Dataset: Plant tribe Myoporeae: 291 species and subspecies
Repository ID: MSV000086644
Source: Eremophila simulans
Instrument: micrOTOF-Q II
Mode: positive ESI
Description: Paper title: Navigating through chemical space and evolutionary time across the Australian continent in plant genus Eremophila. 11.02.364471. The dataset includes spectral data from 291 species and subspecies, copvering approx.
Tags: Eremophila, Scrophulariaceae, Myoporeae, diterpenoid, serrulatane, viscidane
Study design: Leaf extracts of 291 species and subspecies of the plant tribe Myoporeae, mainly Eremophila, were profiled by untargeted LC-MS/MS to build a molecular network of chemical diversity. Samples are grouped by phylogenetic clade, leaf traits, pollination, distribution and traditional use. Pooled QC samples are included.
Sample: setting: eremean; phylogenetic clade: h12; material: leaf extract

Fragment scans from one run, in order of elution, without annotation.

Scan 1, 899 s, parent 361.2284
81.0661	10
93.0697	13
95.0865	13
105.0719	7
107.0841	18
109.1002	10
119.0869	7
119.1136	7
121.0990	10
131.0807	14
133.1015	100
134.1038	10
135.1135	15
145.1026	8
147.1165	8
159.1208	10
161.1326	17
171.1108	8
173.1404	11
174.1322	7
185.1319	7
187.1480	23
188.1470	7
189.1619	8
213.1812	8
225.1672	7
227.1318	7
227.1833	19
228.1721	8
245.1548	8
283.2040	12
301.2169	56
302.2169	10
303.2382	8
304.2588	6
311.0074	7

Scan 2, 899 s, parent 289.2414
67.0552	6
69.0686	6
79.0539	6
81.0696	23
83.0860	5
91.0554	10
93.0701	9
95.0862	22
96.0875	5
99.0797	4
105.0701	25
107.0873	8
109.1010	6
115.0737	10
119.0860	14
121.1013	8
131.0831	8
133.1011	100
134.1037	11
135.1155	6
143.0856	7
145.1012	13
147.1182	13
157.0986	8
159.1171	78
160.1217	11
161.1317	7
163.1502	4
173.1321	45
174.1348	6
175.1478	5
185.1304	5
189.1601	4
215.1792	13
219.1391	5
243.1984	7

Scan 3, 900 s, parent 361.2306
79.0536	5
81.0695	4
91.0531	8
95.0835	8
99.0441	7
105.0708	13
106.0748	5
107.0833	20
109.1003	6
117.0744	7
119.0867	5
121.1007	6
131.0867	7
133.1008	100
134.1031	8
135.1152	8
145.1026	13
147.1190	9
159.1166	11
161.1337	9
171.1206	6
173.1335	7
187.1561	5
189.1741	5
199.1501	7
206.1714	4
207.1392	6
209.1378	5
227.1793	12
245.1608	6
255.2057	5
283.2039	10
301.2160	27
302.2181	18
303.2316	6
304.2333	5

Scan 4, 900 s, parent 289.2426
67.0534	5
69.0698	7
79.0555	4
81.0692	26
82.0715	5
83.0853	5
91.0541	11
93.0703	7
95.0858	27
99.0801	4
105.0700	20
107.0845	17
109.1014	8
115.0755	3
119.0846	12
121.1003	7
131.0857	7
133.1015	100
134.1065	11
135.1150	4
145.0997	10
147.1177	12
157.1013	4
159.1168	36
160.1199	5
161.1325	6
163.1500	3
173.1329	33
174.1349	5
175.1524	4
187.1501	4
189.1624	4
201.1650	3
215.1779	7
243.1698	4
243.2113	3

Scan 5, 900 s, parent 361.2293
81.0712	5
93.0690	8
95.0881	6
99.0432	6
105.0706	11
107.0820	6
119.0882	7
121.0995	9
131.0853	23
133.1004	100
134.1020	14
135.1220	5
143.0888	9
145.1021	10
147.1147	5
159.1206	10
161.1324	5
171.1170	6
173.1346	14
175.1618	5
185.1290	9
187.1506	15
189.1471	6
199.1124	5
199.1463	6
213.1768	6
227.1814	12
228.1782	6
245.1468	6
245.1826	10
255.2090	12
283.2059	14
284.2094	5
301.2142	45
302.2165	15
303.2274	5

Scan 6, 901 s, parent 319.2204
69.0712	12
79.0545	14
81.0696	56
83.0491	11
91.0532	15
93.0709	28
95.0855	46
105.0718	25
107.0872	52
111.0813	100
119.0813	23
121.1003	37
123.0769	13
125.0999	9
131.0863	17
133.1002	23
135.0824	15
135.1135	15
145.1008	22
147.1240	17
149.1306	23
151.1070	12
159.1186	21
161.1331	24
163.1478	42
173.1292	28
185.1359	14
199.1476	14
213.1666	13
215.1717	9
255.2155	15
273.2415	10
274.2262	11
289.2210	9
301.2175	14
303.2431	9

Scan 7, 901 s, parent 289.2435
67.0544	4
69.0693	6
79.0545	5
81.0693	21
83.0838	4
85.0644	3
91.0543	12
93.0689	12
95.0858	30
96.0879	6
105.0694	23
107.0856	10
109.1005	10
115.0746	3
119.0853	12
121.1014	6
123.1171	3
131.0861	3
133.1014	100
134.1044	13
135.1140	6
145.1001	8
147.1177	12
149.1359	3
157.0995	4
159.1172	25
160.1189	4
161.1321	8
163.1475	3
173.1325	31
174.1347	4
175.1472	6
187.1465	3
189.1638	3
201.1649	4
215.1775	6

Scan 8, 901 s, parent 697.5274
81.0655	2
99.0801	2
133.1007	17
134.1071	1
189.1628	1
201.1606	1
203.1757	1
215.1814	1
271.2408	3
289.2529	100
290.2547	24
301.2217	1
303.2221	1
318.2227	2
349.2690	5

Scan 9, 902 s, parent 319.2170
69.0321	12
69.0678	12
79.0519	11
81.0703	35
83.0863	11
93.0721	24
95.0848	51
105.0690	22
107.0892	28
111.0797	100
112.0838	20
119.0825	18
120.0849	12
121.1001	35
131.0857	15
133.1015	54
135.0809	19
135.1180	20
143.0836	13
145.0984	19
147.1170	14
149.1279	14
159.1172	28
161.0993	14
161.1320	24
163.1503	54
165.1270	11
171.1166	11
173.1376	14
185.1310	11
187.1465	12
189.1565	14
255.2092	17
257.2177	13
273.2267	17
301.2117	35

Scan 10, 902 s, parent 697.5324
99.0811	2
109.0973	1
133.1012	17
134.1065	2
163.1417	1
189.1642	1
203.1774	1
215.1781	1
271.2389	4
289.2523	100
290.2560	25
291.2557	3
349.2705	3
350.2726	1

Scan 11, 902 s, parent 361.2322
81.0690	8
91.0566	6
93.0711	13
95.0849	8
99.0458	6
105.0702	14
107.0855	11
108.0795	5
109.0980	11
119.0862	11
121.0977	7
123.1121	8
131.0856	13
133.1019	100
134.1064	17
145.1006	10
151.1066	6
159.1430	5
173.1337	7
185.1356	7
187.1449	19
188.1499	6
189.1686	7
197.1401	6
199.1448	10
213.1606	6
225.1660	7
227.1462	7
227.1833	19
245.1596	6
255.1986	6
283.2123	13
285.2182	9
301.2179	43
302.2323	11
303.2303	10

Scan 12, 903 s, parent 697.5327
99.0820	1
133.1008	14
134.1063	2
189.1647	1
203.1835	1
271.2424	3
272.2442	1
289.2524	100
290.2555	19
291.2567	2
349.2686	4
350.2776	3
